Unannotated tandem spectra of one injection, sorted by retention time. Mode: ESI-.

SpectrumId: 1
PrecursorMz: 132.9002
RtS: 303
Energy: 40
mass: [66.0098, 71.0140, 72.9929, 93.1241, 97.9311, 100.9337, 107.0359, 115.0038, 115.9208, 132.9003]
relInt: [3, 5, 3, 2, 3, 3, 3, 8, 8, 100]

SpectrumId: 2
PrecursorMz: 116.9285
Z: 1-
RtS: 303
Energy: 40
mass: [66.0101, 74.0247, 90.0098, 99.9254, 100.9259]
relInt: [5, 25, 24, 2, 100]

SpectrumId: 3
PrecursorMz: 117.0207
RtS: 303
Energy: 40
mass: [99.9259, 117.0207]
relInt: [100, 13]

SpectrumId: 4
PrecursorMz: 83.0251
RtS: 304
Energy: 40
mass: [82.9541, 83.0251]
relInt: [48, 100]

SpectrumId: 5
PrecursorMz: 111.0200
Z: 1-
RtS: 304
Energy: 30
mass: [111.0002, 111.0116, 111.0204, 111.0297]
relInt: [17, 19, 100, 19]

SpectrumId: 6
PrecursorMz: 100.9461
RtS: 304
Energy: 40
mass: [59.0138, 73.0294, 100.9461]
relInt: [6, 6, 100]

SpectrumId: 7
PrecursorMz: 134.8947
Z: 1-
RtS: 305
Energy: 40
mass: [66.0098, 75.0087, 93.0206, 99.9258, 108.0314, 134.8947]
relInt: [2, 1, 1, 4, 1, 100]

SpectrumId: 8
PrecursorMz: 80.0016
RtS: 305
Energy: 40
mass: [53.6151, 57.6420, 80.0016]
relInt: [2, 2, 100]

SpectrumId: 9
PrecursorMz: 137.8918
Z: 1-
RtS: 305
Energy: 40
mass: [88.8692, 137.8919]
relInt: [3, 100]

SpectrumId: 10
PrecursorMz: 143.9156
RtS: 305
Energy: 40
mass: [61.9883, 90.0096, 99.9257, 117.0208, 141.8587, 141.9701, 143.9161]
relInt: [100, 5, 85, 11, 4, 3, 10]

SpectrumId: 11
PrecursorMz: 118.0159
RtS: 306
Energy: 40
mass: [66.0098, 74.0248, 90.0098, 100.9260, 101.9241, 118.0160]
relInt: [3, 12, 14, 100, 2, 42]

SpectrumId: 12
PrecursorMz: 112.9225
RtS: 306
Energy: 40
mass: [68.9958, 112.9231]
relInt: [100, 26]

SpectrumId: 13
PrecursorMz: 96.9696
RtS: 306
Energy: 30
mass: [78.9591, 96.9695]
relInt: [100, 72]

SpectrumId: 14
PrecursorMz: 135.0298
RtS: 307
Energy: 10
mass: [134.8669, 134.8945, 134.9364, 135.0298, 135.0430]
relInt: [1, 100, 1, 1, 2]

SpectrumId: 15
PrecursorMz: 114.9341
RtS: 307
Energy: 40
mass: [84.9388, 86.9543, 97.9316, 99.9261, 114.9344]
relInt: [2, 1, 21, 2, 100]

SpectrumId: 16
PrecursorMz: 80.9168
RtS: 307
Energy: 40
mass: [56.6351, 67.0362, 80.9168]
relInt: [6, 6, 100]

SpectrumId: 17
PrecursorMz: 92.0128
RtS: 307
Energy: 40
mass: [65.0148, 66.0100]
relInt: [70, 100]

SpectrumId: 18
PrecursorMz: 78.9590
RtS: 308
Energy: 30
mass: [53.2065, 68.4920, 78.9590]
relInt: [5, 5, 100]

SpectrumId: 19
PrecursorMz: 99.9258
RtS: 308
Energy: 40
mass: [52.2350, 68.8507, 93.6194, 99.9258]
relInt: [3, 2, 2, 100]

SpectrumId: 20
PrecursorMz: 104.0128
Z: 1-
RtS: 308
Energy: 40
mass: [54.0076, 68.2111, 74.0248, 104.0128]
relInt: [5, 5, 19, 100]

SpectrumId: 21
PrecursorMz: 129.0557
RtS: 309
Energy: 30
mass: [85.0293, 87.9979, 129.0561]
relInt: [45, 48, 100]

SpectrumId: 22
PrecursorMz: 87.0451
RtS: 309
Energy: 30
mass: [55.0427, 56.4566, 58.7198, 87.0454]
relInt: [45, 50, 54, 100]

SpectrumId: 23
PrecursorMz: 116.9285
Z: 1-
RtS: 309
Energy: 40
mass: [66.0097, 74.0248, 90.0097, 99.9258, 100.9259, 116.9287]
relInt: [5, 10, 14, 2, 100, 2]

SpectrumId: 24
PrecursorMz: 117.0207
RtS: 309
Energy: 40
mass: [99.9259, 117.0206]
relInt: [100, 11]

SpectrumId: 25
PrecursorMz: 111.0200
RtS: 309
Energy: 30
mass: [50.5518, 82.0874, 87.1327, 111.0200]
relInt: [11, 12, 11, 100]

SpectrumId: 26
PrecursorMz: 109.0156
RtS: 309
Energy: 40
mass: [51.5133, 51.5523, 52.2499, 52.4026, 66.0101, 109.0158]
relInt: [4, 5, 5, 4, 8, 100]

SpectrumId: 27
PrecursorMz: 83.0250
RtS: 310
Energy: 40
mass: [68.0017, 80.0122, 83.0252]
relInt: [6, 5, 100]

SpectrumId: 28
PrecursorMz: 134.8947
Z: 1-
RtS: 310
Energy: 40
mass: [66.0099, 93.0208, 99.9259, 108.0317, 134.8949]
relInt: [2, 1, 5, 1, 100]

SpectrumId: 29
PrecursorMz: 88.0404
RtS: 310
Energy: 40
mass: [61.6794, 72.6728, 75.1361, 88.0403]
relInt: [5, 5, 6, 100]

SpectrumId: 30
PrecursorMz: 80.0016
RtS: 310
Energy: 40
mass: [61.1239, 61.5478, 63.1027, 80.0016]
relInt: [2, 2, 2, 100]

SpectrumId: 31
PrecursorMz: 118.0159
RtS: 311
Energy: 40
mass: [66.0098, 74.0248, 90.0096, 100.9259, 101.9239, 118.0158]
relInt: [4, 10, 14, 100, 3, 38]

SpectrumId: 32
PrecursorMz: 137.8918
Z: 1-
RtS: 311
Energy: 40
mass: [60.9880, 66.0098, 100.9257, 122.0806, 137.8919]
relInt: [3, 3, 7, 3, 100]

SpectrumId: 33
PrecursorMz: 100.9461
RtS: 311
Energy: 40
mass: [59.0140, 100.9463]
relInt: [9, 100]

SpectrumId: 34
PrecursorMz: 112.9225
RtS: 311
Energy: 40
mass: [68.9958, 85.0296, 112.9226]
relInt: [100, 7, 19]

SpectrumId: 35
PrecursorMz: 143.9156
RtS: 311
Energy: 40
mass: [61.9884, 90.0099, 99.9258, 117.0209, 132.1155, 139.9032, 143.9155]
relInt: [100, 6, 52, 10, 2, 2, 6]

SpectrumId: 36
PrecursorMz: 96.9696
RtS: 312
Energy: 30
mass: [51.9479, 78.9591, 96.9695]
relInt: [4, 100, 65]

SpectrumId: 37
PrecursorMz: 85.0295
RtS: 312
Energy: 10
mass: [84.9510, 84.9907, 85.0043, 85.0293]
relInt: [6, 94, 100, 11]

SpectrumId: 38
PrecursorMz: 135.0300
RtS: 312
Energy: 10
mass: [134.8599, 134.8673, 134.8949, 134.9159, 134.9372, 135.0302, 135.0435]
relInt: [1, 1, 100, 1, 1, 1, 2]

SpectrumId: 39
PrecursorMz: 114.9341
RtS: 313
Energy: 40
mass: [57.0660, 84.9390, 86.9544, 97.9313, 99.9258, 114.9341]
relInt: [1, 1, 1, 23, 2, 100]

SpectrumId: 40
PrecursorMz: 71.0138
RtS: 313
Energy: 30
mass: [71.0141]
relInt: [100]

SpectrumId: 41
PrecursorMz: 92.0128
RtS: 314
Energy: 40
mass: [65.0148, 66.0099]
relInt: [81, 100]

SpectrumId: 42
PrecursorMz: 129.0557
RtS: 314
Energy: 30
mass: [86.7697, 87.7129, 97.5739, 123.9426, 129.0565]
relInt: [46, 48, 45, 53, 100]

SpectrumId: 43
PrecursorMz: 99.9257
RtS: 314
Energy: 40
mass: [60.2546, 63.4046, 90.6822, 99.9258]
relInt: [2, 2, 2, 100]

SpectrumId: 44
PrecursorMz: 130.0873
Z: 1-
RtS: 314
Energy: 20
mass: [67.6083, 67.7915, 72.9818, 89.8319, 91.7080, 130.0875]
relInt: [1, 1, 1, 1, 1, 100]

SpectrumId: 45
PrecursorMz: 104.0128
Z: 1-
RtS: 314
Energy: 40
mass: [53.6839, 61.7631, 74.0247, 85.3634, 94.3453, 104.0129]
relInt: [7, 5, 11, 5, 6, 100]

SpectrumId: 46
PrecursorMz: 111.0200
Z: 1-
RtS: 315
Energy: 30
mass: [78.9592, 93.0111, 111.0199]
relInt: [100, 5, 39]

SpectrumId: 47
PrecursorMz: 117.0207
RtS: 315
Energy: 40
mass: [99.9260, 117.0209]
relInt: [100, 9]

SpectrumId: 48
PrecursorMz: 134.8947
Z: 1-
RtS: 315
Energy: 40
mass: [66.0098, 93.0207, 99.9259, 108.0317, 134.8948]
relInt: [3, 1, 5, 2, 100]

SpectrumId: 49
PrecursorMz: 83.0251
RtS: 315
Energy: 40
mass: [68.0015, 83.0251]
relInt: [8, 100]

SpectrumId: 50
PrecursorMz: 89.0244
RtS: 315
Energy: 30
mass: [51.0286, 89.0245]
relInt: [2, 100]

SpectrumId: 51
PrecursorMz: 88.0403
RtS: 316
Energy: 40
mass: [88.0405]
relInt: [100]

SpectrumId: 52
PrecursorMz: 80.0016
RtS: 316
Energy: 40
mass: [64.2175, 66.7128, 73.2846, 80.0016]
relInt: [2, 2, 2, 100]

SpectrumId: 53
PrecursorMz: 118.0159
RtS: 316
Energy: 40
mass: [66.0098, 74.0247, 90.0098, 100.9259, 118.0158]
relInt: [4, 11, 14, 100, 48]

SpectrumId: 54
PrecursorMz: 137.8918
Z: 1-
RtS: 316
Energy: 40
mass: [100.9259, 137.8919]
relInt: [4, 100]

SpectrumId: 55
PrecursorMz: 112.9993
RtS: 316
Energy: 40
mass: [68.9959, 88.9270, 112.9996]
relInt: [100, 8, 48]

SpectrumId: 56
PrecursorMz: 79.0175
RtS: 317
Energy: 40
mass: [51.2185, 79.0177]
relInt: [10, 100]

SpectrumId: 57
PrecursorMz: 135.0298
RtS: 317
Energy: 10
mass: [134.8601, 134.8672, 134.8948, 134.9159, 134.9373, 135.0301, 135.0435]
relInt: [1, 1, 100, 1, 1, 1, 1]

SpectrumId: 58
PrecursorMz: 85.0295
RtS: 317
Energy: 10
mass: [63.9925, 85.0294]
relInt: [21, 100]

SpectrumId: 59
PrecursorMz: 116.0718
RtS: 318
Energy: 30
mass: [99.9258, 116.0718]
relInt: [100, 81]

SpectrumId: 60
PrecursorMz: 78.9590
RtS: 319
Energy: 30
mass: [60.6550, 78.9591]
relInt: [3, 100]

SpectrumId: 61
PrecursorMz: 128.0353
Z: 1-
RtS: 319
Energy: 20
mass: [84.0455, 128.0354]
relInt: [1, 100]

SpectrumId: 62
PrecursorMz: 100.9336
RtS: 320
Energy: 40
mass: [83.9309, 100.9337]
relInt: [3, 100]

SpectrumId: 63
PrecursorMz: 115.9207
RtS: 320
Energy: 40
mass: [99.9258, 115.9208]
relInt: [25, 100]

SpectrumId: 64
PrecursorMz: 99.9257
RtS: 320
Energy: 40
mass: [99.9036, 99.9258, 99.9520]
relInt: [1, 100, 1]

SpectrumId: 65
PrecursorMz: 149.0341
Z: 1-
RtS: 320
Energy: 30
mass: [51.1026, 65.2561, 72.6865, 89.6789, 90.4996, 91.2697, 106.9553]
relInt: [91, 83, 93, 84, 100, 97, 99]

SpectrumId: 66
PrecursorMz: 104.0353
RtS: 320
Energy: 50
mass: [58.4064, 64.0421, 71.4671]
relInt: [99, 100, 96]

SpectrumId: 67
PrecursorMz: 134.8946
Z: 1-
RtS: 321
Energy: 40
mass: [66.0098, 75.0087, 93.0209, 99.9259, 108.0317, 134.8948]
relInt: [3, 1, 2, 4, 2, 100]

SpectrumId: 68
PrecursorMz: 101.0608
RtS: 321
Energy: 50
mass: [83.9310, 101.0607]
relInt: [100, 85]

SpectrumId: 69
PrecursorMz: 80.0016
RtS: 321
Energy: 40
mass: [68.7720, 80.0017]
relInt: [2, 100]

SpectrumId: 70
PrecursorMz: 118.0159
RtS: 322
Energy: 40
mass: [66.0100, 74.0247, 90.0100, 99.9260, 100.9260, 101.9241, 118.0160]
relInt: [8, 21, 31, 18, 100, 10, 92]

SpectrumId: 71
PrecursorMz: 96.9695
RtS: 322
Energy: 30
mass: [78.9591, 96.9699]
relInt: [100, 65]

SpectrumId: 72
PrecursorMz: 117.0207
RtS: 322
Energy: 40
mass: [99.9258, 100.9259, 117.0207]
relInt: [100, 3, 11]

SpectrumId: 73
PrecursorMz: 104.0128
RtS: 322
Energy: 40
mass: [74.0249, 104.0128]
relInt: [13, 100]

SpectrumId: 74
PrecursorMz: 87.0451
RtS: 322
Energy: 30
mass: [56.4971, 70.7922, 87.0453]
relInt: [42, 45, 100]

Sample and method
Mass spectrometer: Thermo Orbitrap Exploris 120
Preparation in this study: Cells extracted with cold 80% methanol, sonicated, dried under nitrogen and reconstituted. HILIC ( Atlantis Premier BEH Z-HILIC) on Orbitrap Exploris 120, negative ESI, m/z 70-1050, MS2 HCD.
Run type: pooled QC
Sample: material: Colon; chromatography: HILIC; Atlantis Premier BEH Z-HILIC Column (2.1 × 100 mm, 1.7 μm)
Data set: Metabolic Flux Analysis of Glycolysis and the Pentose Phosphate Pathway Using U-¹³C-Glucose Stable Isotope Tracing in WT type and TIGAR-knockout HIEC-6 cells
